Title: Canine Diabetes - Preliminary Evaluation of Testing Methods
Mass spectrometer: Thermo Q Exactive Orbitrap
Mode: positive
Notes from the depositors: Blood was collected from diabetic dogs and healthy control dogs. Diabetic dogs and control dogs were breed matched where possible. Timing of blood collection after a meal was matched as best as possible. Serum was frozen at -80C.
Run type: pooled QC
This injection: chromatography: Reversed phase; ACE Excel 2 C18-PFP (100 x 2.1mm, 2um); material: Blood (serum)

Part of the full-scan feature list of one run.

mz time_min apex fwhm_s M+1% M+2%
142.9617 4.92 1.1e5 5 - -
126.9980 4.92 4.3e5 206 - -
142.9617 4.95 1.2e5 3 - -
200.9719 4.98 1.4e5 204 13 -
116.9661 4.99 5.8e5 202 - -
125.0024 4.99 2.8e5 202 - -
142.9617 5.07 1.0e5 7 - -
134.9867 5.12 2.7e5 204 - -
144.9609 5.12 1.4e5 202 - -
164.9704 5.12 9.7e4 202 - -
105.0033 5.13 3.0e5 202 - -
142.9613 5.14 9.5e4 3 - -
142.9617 5.17 1.1e5 3 - -
83.0216 5.21 4.5e5 192 - -
163.0027 5.23 9.4e4 185 - -
142.9618 5.26 1.0e5 3 - -
142.9617 5.27 9.9e4 4 16 -
166.9860 5.32 3.0e5 186 - -
144.9919 5.33 1.8e5 239 - -
142.9617 5.36 9.6e4 5 - -
132.9980 5.36 9.2e4 203 - -
121.0719 5.36 1.7e5 210 - -
142.9617 5.40 9.3e4 2 - -
142.9618 5.48 9.6e4 7 - -
142.9616 5.53 9.8e4 3 13 -
142.9616 5.59 9.5e4 1 - -
79.5195 5.60 1.6e5 208 - -
142.9616 5.61 9.5e4 2 - -
126.0271 5.62 1.0e5 162 - -
142.9617 5.63 9.7e4 4 - -
88.5208 5.65 9.3e4 47 - -
187.9864 5.72 1.0e5 218 - -
142.9616 5.72 9.9e4 5 - -
122.0191 5.74 5.8e5 244 - -
148.0182 5.75 1.8e5 258 - -
167.9768 5.75 1.2e5 248 - -
142.9618 5.79 9.3e4 5 - -
120.0235 5.81 4.1e5 258 - -
129.0519 5.82 9.1e4 39 - -
150.0139 5.87 5.9e5 84 - -
134.0446 5.89 1.0e5 41 - -
90.5025 5.90 9.0e4 3 - -
158.0026 5.94 6.1e5 79 - -
130.0078 5.94 3.2e5 81 - -
90.5488 5.94 9.4e4 4 - -
195.9679 5.95 9.5e4 53 - -
211.0021 5.95 9.3e4 40 - -
176.0131 5.97 1.0e5 70 - -
88.0757 5.98 1.5e5 9 - -
202.1798 5.98 1.2e5 3 16 -
180.9894 5.99 1.9e5 64 - -
224.1275 5.99 9.2e4 12 - -
99.0139 6.00 1.6e5 8 - -
90.5030 6.00 9.9e4 8 - -
99.0139 6.03 1.6e5 2 - -
199.9962 6.03 1.1e5 72 - -
131.9740 6.05 1.4e5 268 - -
77.9986 6.06 1.1e5 10 - -
88.0757 6.09 1.5e5 1 - -
137.9868 6.09 9.6e4 276 - -
119.0009 6.10 1.6e5 62 - -
157.0832 6.10 7.2e5 3 6 -
77.9985 6.10 1.3e5 5 - -
83.5359 6.15 1.2e5 56 - -
113.9636 6.17 6.5e5 303 - -
77.9985 6.19 1.3e5 3 - -
91.5237 6.19 1.6e5 36 - -
82.0222 6.20 1.8e5 18 - -
241.1289 6.21 2.0e5 2 13 -
173.0835 6.21 2.0e5 2 17 -
367.1402 6.21 1.8e5 2 15 -
90.5035 6.22 1.0e5 3 - -
99.0138 6.23 2.4e5 12 - -
90.5486 6.23 1.1e5 13 - -
131.0813 6.25 2.2e5 36 5 -
137.0692 6.25 2.0e5 2 - -
256.0582 6.25 1.7e5 3 - -
173.1029 6.25 1.5e5 3 - -
129.9789 6.25 1.1e5 277 - -
167.0833 6.25 1.1e5 3 - -
102.1276 6.25 7.3e5 14 - -
90.0552 6.25 3.6e5 47 - -
155.0796 6.25 2.9e5 3 - -
109.0741 6.25 2.6e5 3 - -
149.0595 6.25 1.6e5 3 7 -
113.0691 6.25 9.2e4 3 - -
100.0327 6.25 5.5e5 79 - -
132.0034 6.25 3.2e5 75 - -
125.0974 6.25 2.7e5 3 - -
131.0491 6.25 1.1e5 3 - -
103.0540 6.25 9.4e4 2 - -
170.0999 6.25 9.4e4 3 - -
186.9559 6.26 2.6e5 71 - -
101.5276 6.26 2.1e5 55 - -
108.5364 6.27 9.9e4 3 - -
202.1796 6.27 9.3e4 9 - -
77.9985 6.27 1.6e5 6 - -
151.0349 6.28 2.6e5 174 - -
173.0780 6.31 9.0e4 11 - -
90.5026 6.32 9.7e4 1 - -
